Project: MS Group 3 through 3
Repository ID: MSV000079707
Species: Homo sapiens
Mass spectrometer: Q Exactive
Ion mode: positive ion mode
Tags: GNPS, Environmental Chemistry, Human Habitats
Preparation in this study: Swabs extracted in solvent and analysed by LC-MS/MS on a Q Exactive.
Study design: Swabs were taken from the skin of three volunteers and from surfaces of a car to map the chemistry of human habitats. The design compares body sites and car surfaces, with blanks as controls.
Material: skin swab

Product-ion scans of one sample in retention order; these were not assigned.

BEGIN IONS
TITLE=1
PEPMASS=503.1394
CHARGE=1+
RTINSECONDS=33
84.0458 74
84.0820 175
86.0980 311
110.0725 124
116.0727 74
120.0828 586
129.1040 85
149.0623 78
159.0787 82
166.0891 442
168.0794 88
177.0184 219
270.8643 61
341.0847 999
342.0919 244
END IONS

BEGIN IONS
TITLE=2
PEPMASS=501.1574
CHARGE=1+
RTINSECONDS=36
110.0725 13
116.0722 7
120.0825 83
140.0700 8
147.1185 6
166.0887 93
167.0914 9
176.0178 8
185.0450 6
206.0574 32
207.0648 13
229.0698 12
284.0513 6
317.0838 190
318.0898 13
338.1335 7
369.1218 34
501.1578 999
END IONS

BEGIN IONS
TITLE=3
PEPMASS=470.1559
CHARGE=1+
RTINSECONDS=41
84.0820 25
86.0978 23
95.0619 175
110.0729 47
120.0821 21
123.0457 51
139.0405 57
140.0694 50
151.0413 72
156.0791 20
168.0767 999
169.0818 62
291.0909 52
303.0858 160
END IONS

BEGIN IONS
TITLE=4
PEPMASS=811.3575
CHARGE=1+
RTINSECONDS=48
83.0613 27
110.0715 999
111.0762 36
143.0830 31
153.0672 27
167.0945 23
171.0775 28
183.1144 55
239.1161 65
249.1020 28
267.1132 93
377.1594 22
413.1830 64
508.2613 101
518.2414 30
536.2558 76
665.3006 98
811.3571 385
END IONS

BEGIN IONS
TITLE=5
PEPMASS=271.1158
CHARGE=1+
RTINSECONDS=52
81.0711 31
84.9609 33
86.0978 76
93.0713 29
95.0504 28
95.0867 36
99.0454 37
110.0726 29
116.0724 105
123.0815 35
130.0514 36
147.0452 34
147.0832 28
167.0729 31
201.0440 45
211.1460 39
227.1762 170
271.1150 999
END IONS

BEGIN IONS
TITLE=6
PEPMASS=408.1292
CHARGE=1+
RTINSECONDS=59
123.0457 153
139.0409 108
147.0462 61
151.0390 505
152.0424 54
163.0412 38
165.0547 59
167.0704 294
168.0768 43
181.0499 75
193.0493 60
211.0997 45
249.0664 35
285.0804 48
303.0539 50
303.0861 999
304.0896 263
305.0954 30
END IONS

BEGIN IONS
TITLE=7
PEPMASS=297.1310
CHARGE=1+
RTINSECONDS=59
87.0455 63
95.0504 62
95.0618 60
99.0453 86
110.0729 99
126.1291 59
140.1434 999
185.2026 88
217.0764 72
224.0001 77
239.0247 98
239.1287 78
241.1063 66
256.0434 67
257.0334 354
269.0362 71
280.1225 59
281.1420 209
END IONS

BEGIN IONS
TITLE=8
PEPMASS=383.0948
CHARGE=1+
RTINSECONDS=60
95.0619 45
107.0869 11
110.0726 10
120.0822 38
125.0975 10
127.0400 14
136.0771 13
140.0703 42
143.1079 13
168.0791 86
183.1006 19
184.0756 11
185.0421 190
221.0419 106
252.0750 13
352.1863 78
353.1924 12
383.0943 999
END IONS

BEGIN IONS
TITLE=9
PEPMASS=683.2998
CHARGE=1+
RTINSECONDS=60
110.0716 999
111.0763 27
156.0787 41
183.1154 49
285.1245 202
537.2586 32
638.7827 27
683.2971 427
END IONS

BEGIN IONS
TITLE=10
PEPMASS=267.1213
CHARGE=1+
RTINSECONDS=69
99.0455 36
99.0817 14
107.0868 13
109.0661 23
120.0811 139
123.0819 26
136.0630 14
166.0862 257
167.0916 33
193.0205 34
207.1022 30
209.0820 34
211.0311 35
221.1318 38
244.8893 16
249.1265 25
249.1507 14
267.1250 999
END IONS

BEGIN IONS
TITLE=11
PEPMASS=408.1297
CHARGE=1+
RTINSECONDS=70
123.0457 130
139.0390 105
147.0460 55
151.0390 572
152.0445 61
163.0413 49
165.0549 66
167.0720 26
181.0494 81
188.0725 24
193.0527 67
285.0757 48
303.0377 35
303.0536 49
303.0861 999
304.0893 210
305.0965 31
338.1700 56
END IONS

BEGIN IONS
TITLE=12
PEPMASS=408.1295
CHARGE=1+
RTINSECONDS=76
123.0457 152
139.0390 105
147.0442 81
151.0390 614
152.0444 56
163.0401 22
165.0544 58
181.0521 77
193.0502 51
285.0799 43
303.0535 55
303.0861 999
304.0898 236
305.0936 20
338.1692 63
END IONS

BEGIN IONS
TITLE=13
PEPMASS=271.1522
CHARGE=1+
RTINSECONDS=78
81.0712 19
86.0977 39
95.0504 55
95.0864 19
97.0660 22
99.0455 46
109.0661 25
109.1025 24
114.0930 56
123.0820 20
137.0608 24
144.0669 38
172.0629 359
181.0511 20
192.9123 20
226.1469 49
243.0566 43
271.1561 999
END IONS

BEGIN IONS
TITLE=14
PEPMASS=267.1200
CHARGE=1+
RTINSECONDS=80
95.0505 156
99.0456 265
109.0660 272
110.0724 113
113.9652 115
120.0821 133
121.0658 114
123.0450 123
136.0627 120
136.0766 129
181.0187 129
199.0306 306
207.1026 322
209.0605 210
209.0816 759
209.1193 141
227.0260 126
245.0107 999
END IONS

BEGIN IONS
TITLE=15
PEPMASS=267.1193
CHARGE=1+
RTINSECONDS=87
81.0708 103
93.0710 84
95.0503 171
99.0454 260
109.0663 222
110.0729 213
120.0818 184
121.0660 83
123.0454 207
123.0821 238
139.0514 102
167.0719 189
207.1025 254
209.0784 403
244.8881 90
245.0107 999
246.0151 87
251.0933 97
END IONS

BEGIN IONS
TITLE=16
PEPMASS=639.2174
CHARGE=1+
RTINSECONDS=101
123.0456 35
139.0407 51
144.0808 999
145.0843 127
217.0970 711
218.0998 96
291.0912 56
END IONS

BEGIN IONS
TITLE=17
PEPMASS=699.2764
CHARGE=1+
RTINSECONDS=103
137.0602 21
144.0808 999
145.0842 126
171.0916 25
173.1075 21
217.0971 803
218.1006 127
END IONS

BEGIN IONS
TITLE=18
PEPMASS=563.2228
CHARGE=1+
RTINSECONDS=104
144.0808 999
145.0842 112
171.0915 22
217.0971 788
218.1004 124
END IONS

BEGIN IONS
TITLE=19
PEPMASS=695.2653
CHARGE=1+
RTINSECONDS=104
144.0807 999
145.0842 110
171.0915 25
185.0808 55
217.0970 861
218.1004 129
END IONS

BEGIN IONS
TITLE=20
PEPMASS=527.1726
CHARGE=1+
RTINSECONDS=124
86.0975 28
110.0727 67
123.0456 27
140.0702 58
159.0777 41
211.0772 28
220.0714 110
221.0816 51
267.1248 61
267.1618 71
269.1394 45
283.1205 72
283.1565 268
329.0842 132
383.1377 31
465.1726 95
467.1618 55
527.1728 999
END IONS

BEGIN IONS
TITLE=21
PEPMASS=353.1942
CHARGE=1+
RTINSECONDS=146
93.0705 24
95.0497 27
99.0456 38
107.0507 22
107.0859 25
109.0665 28
123.0443 34
123.0807 27
125.0962 24
146.0600 28
151.0410 31
151.0774 23
192.0654 47
238.0742 23
295.1563 28
335.1506 26
335.1897 46
353.1934 999
END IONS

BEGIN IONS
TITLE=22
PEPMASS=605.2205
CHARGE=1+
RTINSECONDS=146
86.0977 35
123.0446 149
137.0616 84
139.0407 96
151.0411 120
159.0781 45
163.0399 64
176.1054 82
181.0517 124
261.1146 74
279.1269 117
303.0901 34
307.1563 77
315.0920 88
321.1348 70
323.1490 60
561.1752 111
605.2202 999
END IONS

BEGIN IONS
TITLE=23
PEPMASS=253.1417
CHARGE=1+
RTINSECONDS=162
81.0705 76
93.0713 94
95.0506 87
95.0871 99
99.0444 108
107.0860 88
109.0652 150
111.0807 84
123.0808 101
125.0599 88
125.0964 71
135.0822 89
149.0961 76
175.1121 78
209.1170 103
217.1228 82
235.1328 119
253.1412 999
END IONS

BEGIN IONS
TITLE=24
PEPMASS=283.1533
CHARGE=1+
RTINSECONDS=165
93.0703 107
95.0860 111
97.0652 213
99.0445 999
107.0857 96
109.0651 103
119.0856 91
123.0806 147
125.0598 191
135.0806 92
137.0960 131
139.0753 110
163.1116 114
165.0908 251
183.1015 306
207.1016 142
265.1426 114
283.1516 798
END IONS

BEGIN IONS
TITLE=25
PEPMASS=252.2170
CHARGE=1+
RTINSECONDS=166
81.0705 570
93.0713 757
95.0495 542
95.0860 587
99.0445 819
107.0860 630
109.0651 639
109.1015 800
111.0808 631
119.0858 537
121.0651 577
123.0806 682
125.0962 668
133.1012 682
135.1169 535
175.1119 579
217.1223 932
235.1329 999
END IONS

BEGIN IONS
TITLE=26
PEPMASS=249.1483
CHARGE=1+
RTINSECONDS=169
93.0714 218
99.0445 209
107.0858 257
109.0651 274
123.0806 229
125.0964 241
131.0855 242
135.0805 214
145.1013 264
149.0961 240
159.0803 222
163.1116 276
189.1300 328
191.1060 332
227.0591 219
231.1376 352
245.0694 367
249.1512 999
END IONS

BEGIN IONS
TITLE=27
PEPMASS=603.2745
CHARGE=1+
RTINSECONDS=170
123.0442 22
161.0961 42
165.0911 39
167.0699 21
181.0499 27
207.1016 34
227.0586 158
245.0695 799
246.0732 87
263.0801 507
264.0837 45
415.1638 999
416.1672 227
417.1678 30
END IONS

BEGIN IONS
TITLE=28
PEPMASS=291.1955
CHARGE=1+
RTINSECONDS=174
86.0979 632
93.0713 589
95.0859 712
99.0445 999
107.0859 715
109.0663 714
119.0858 706
123.0444 702
123.0806 887
125.0963 790
127.1119 782
135.0804 555
137.0961 504
139.0390 901
145.1013 538
147.1168 583
149.0981 758
163.1117 664
END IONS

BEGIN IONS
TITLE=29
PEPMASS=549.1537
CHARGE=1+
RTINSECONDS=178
86.0979 73
95.0503 77
99.0451 82
107.0503 137
107.0869 177
109.0664 188
123.0820 140
125.0979 152
135.0815 68
137.0613 164
137.0978 73
143.1086 69
151.0408 150
165.0932 148
181.0495 999
182.0553 84
207.1410 73
220.0379 140
END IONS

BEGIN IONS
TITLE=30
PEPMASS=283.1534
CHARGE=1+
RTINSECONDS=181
93.0714 182
95.0496 258
95.0861 225
97.0653 195
99.0445 616
101.0601 285
107.0860 208
109.0651 212
121.0286 288
123.0806 180
137.0962 237
163.1118 175
205.1221 412
223.1328 642
247.1328 465
265.1431 821
266.1466 195
283.1567 999
END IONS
